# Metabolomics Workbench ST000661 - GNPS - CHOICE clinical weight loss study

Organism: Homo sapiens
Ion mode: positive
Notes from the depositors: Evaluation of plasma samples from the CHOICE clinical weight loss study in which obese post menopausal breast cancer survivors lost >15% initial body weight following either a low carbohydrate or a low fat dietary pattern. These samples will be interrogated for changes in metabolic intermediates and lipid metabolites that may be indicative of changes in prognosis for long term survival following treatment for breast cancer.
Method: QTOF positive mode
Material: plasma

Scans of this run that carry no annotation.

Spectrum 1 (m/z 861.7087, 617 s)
#mz	Relative intensity
549.4874	0.072
561.4859	0.362
562.4893	0.659
563.5019	0.561
564.5051	1.000
574.4881	0.093
575.5004	0.234
576.5047	0.420
587.5021	0.222
588.5045	0.509
590.5212	0.128
601.5161	0.330
602.5202	0.740
844.7430	0.194

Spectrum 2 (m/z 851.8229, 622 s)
#mz	Relative intensity
549.4801	0.032
550.4901	0.139
551.4958	0.272
552.5031	0.391
553.5073	0.395
554.5104	0.304
575.5019	0.112
576.5061	0.466
577.5090	1.000
578.5123	0.855
579.5252	0.172
580.5277	0.165
834.7477	0.042
849.0593	0.036

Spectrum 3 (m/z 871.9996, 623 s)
#mz	Relative intensity
195.0417	0.149
262.2707	0.139
264.2740	0.139
265.2738	0.500
266.2751	0.192
575.4948	0.411
577.5264	0.360
588.6049	0.208
598.4876	0.471
600.4987	0.105
614.6183	0.849
615.6203	0.372
853.7081	0.852
853.7346	1.000

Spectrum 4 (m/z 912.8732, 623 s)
#mz	Relative intensity
264.2678	0.168
563.5021	0.240
589.5159	0.225
591.5318	0.223
599.4976	0.201
612.6080	0.204
613.5173	0.395
615.5337	0.467
625.5206	0.252
630.6185	0.146
632.6299	0.256
639.5329	0.203
894.8620	1.000
895.7667	0.525

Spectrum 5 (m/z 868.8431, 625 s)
#mz	Relative intensity
236.2384	0.019
262.2520	0.101
264.2673	0.117
313.2664	0.011
331.2407	0.005
392.3921	0.013
527.4739	0.011
586.5895	0.095
600.6002	0.005
601.5213	0.008
612.6028	0.110
614.6235	0.028
857.7567	0.056
868.8428	1.000

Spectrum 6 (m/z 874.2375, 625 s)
#mz	Relative intensity
263.2375	0.064
313.2746	0.031
339.2874	0.031
575.5008	0.931
576.5021	0.047
577.5170	0.938
578.5166	0.046
599.6130	0.032
601.5165	1.000
602.5259	0.035
603.5323	0.147
839.7434	0.078
857.7601	0.337

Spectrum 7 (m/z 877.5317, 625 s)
#mz	Relative intensity
575.5012	0.217
576.5027	0.687
577.5092	0.889
578.5182	0.844
579.5236	0.741
580.5233	0.203
601.5143	0.168
602.5193	0.692
603.5226	1.000
604.5286	0.273
605.5374	0.075
859.7665	0.134
860.7636	0.082
875.7854	0.051

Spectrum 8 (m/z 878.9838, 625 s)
#mz	Relative intensity
575.4999	0.058
576.5038	0.253
577.5062	0.603
578.5128	0.950
579.5187	1.000
580.5262	0.738
581.5263	0.448
602.5214	0.220
603.5213	0.655
604.5257	0.913
605.5290	0.641
843.7552	0.041
861.7664	0.237
876.0027	0.047

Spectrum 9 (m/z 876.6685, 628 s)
#mz	Relative intensity
552.5063	0.054
563.5014	0.096
575.5002	0.268
576.5047	0.723
577.5110	1.000
578.5193	0.718
579.5238	0.698
589.5178	0.058
601.5154	0.198
602.5200	0.698
603.5251	0.931
604.5341	0.089
605.5413	0.111
859.7620	0.207

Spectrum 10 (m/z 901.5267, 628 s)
#mz	Relative intensity
577.5188	0.229
578.5214	0.107
599.5011	0.373
600.5059	0.186
601.5176	1.000
602.5214	0.560
603.5328	0.941
604.5365	0.485
605.5491	0.093
627.5328	0.265
628.5380	0.153
865.7607	0.058
883.7697	0.307
884.7750	0.318

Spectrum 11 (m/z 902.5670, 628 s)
#mz	Relative intensity
577.5161	0.120
578.5214	0.190
579.5255	0.098
599.5018	0.123
600.5056	0.336
601.5147	0.578
602.5207	1.000
603.5284	0.910
604.5365	0.848
605.5410	0.449
628.5375	0.244
629.5406	0.162
884.7753	0.294
885.7797	0.388

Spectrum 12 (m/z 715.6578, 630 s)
#mz	Relative intensity
147.1158	0.037
161.1322	0.033
369.3499	0.917
370.3549	1.000
698.5978	0.041

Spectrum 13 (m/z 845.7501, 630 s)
#mz	Relative intensity
149.0989	0.039
221.0454	0.108
548.4732	0.038
575.5212	0.116
577.5106	0.174
589.5026	0.430
743.6083	0.044
827.6902	0.093
827.7247	0.139
827.7579	0.209
845.7557	1.000

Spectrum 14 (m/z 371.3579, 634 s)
#mz	Relative intensity
116.9685	0.299
133.1032	0.035
135.1183	0.050
136.1211	0.038
148.1203	0.041
162.1351	0.046
195.0362	0.396
217.1865	0.035
266.9991	0.046
268.9554	0.042
310.9967	0.071
329.0079	0.124
353.0409	0.055
371.3595	1.000

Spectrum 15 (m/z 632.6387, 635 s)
#mz	Relative intensity
264.2682	1.000
264.2913	0.173
282.2719	0.277
368.3869	0.053
614.6200	0.409

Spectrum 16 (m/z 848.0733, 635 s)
#mz	Relative intensity
151.0721	0.459
313.2700	0.094
415.3535	0.109
416.3588	0.218
548.4775	0.562
548.5043	0.375
549.4800	0.125
549.5148	1.000
550.4824	0.500
565.5200	0.634
574.4951	0.511
577.5302	0.128
787.6478	0.449
830.7155	0.461

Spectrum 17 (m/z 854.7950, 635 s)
#mz	Relative intensity
184.0709	0.018
552.5059	0.115
552.5413	0.010
553.5020	0.205
554.5095	0.264
555.5012	0.063
555.5285	0.132
578.5275	0.167
579.5236	0.203
579.5569	0.118
580.5314	0.340
581.5289	0.215
696.5775	0.024
854.7996	1.000

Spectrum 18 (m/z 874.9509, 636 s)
#mz	Relative intensity
339.2897	0.032
446.3586	0.052
575.5002	1.000
577.5154	0.750
601.5170	0.944
603.5310	0.084
857.7489	0.096
857.7915	0.034
871.9925	0.048

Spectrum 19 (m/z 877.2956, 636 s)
#mz	Relative intensity
265.2523	0.035
575.5016	0.079
577.5171	1.000
579.5314	0.066
603.5326	0.864
859.7723	0.040

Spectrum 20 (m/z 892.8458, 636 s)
#mz	Relative intensity
239.2345	0.040
265.2500	0.094
339.2894	0.036
575.5023	0.119
575.6757	0.034
577.5163	1.000
579.5319	0.100
591.5474	0.048
592.5343	0.050
593.5447	0.105
603.5323	0.871
604.5386	0.080
605.5558	0.066
610.5367	0.046

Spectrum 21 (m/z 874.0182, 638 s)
#mz	Relative intensity
573.4873	0.212
574.4869	0.174
575.4993	0.441
575.5454	0.134
576.5043	1.000
577.5162	0.269
578.5233	0.101
591.5331	0.481
599.4966	0.354
600.4998	0.754
602.5211	0.355
603.5272	0.226
603.5570	0.206
856.7363	0.365

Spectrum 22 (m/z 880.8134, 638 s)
#mz	Relative intensity
265.2536	0.031
575.5021	0.073
577.5148	0.416
578.5161	0.145
579.5232	0.262
580.5292	0.272
581.5309	0.178
603.5338	0.312
604.5342	0.045
605.5379	0.145
606.5449	0.190
607.5469	0.120
609.5599	0.024
880.8133	1.000

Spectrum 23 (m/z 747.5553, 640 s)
#mz	Relative intensity
147.1150	0.020
161.1333	0.028
175.1474	0.018
243.2178	0.018
247.2394	0.014
257.2229	0.017
259.2484	0.019
287.2723	0.022
319.1928	0.400
368.2054	0.016
369.3521	0.345
379.2161	0.146
671.5702	0.036
747.5578	1.000

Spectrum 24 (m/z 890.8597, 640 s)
#mz	Relative intensity
577.5182	0.179
589.5177	0.050
591.5338	1.000
603.5339	0.650
605.5483	0.036
617.5496	0.221
873.7897	0.046

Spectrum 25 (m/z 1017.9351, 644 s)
#mz	Relative intensity
369.3500	0.301
647.5843	0.027
649.5827	0.011
672.5825	0.009
737.6906	0.019
869.7549	0.016
869.7870	0.010
959.7962	0.030
999.7744	0.011
1017.9355	1.000

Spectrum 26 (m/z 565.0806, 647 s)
#mz	Relative intensity
116.9680	0.038
195.0361	0.267
268.9494	0.038
310.9973	0.066
329.0073	0.170
371.0534	1.000
565.0814	0.056

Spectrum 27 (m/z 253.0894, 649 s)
#mz	Relative intensity
59.0649	0.430
114.9536	0.045
116.9688	0.851
134.9792	0.067
152.9884	0.038
195.0359	1.000
253.0899	0.086

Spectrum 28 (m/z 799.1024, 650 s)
#mz	Relative intensity
217.0181	0.540
411.0465	1.000
587.0580	0.082
605.0699	0.316
781.0764	0.038
799.1006	0.167

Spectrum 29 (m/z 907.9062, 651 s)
#mz	Relative intensity
59.0649	0.060
577.5178	0.299
578.5214	0.506
603.5343	0.076
604.5324	0.395
605.5406	0.639
606.5477	0.815
607.5571	0.878
608.5624	1.000
609.5705	0.080
610.5723	0.061
633.5787	0.199
634.5832	0.434
890.8095	0.048

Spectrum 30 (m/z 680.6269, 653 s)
#mz	Relative intensity
161.1370	0.226
175.1488	0.047
255.2087	0.057
369.3480	0.786
381.3540	0.278
383.3704	1.000
495.2730	0.158
673.5848	0.554
680.6237	0.743
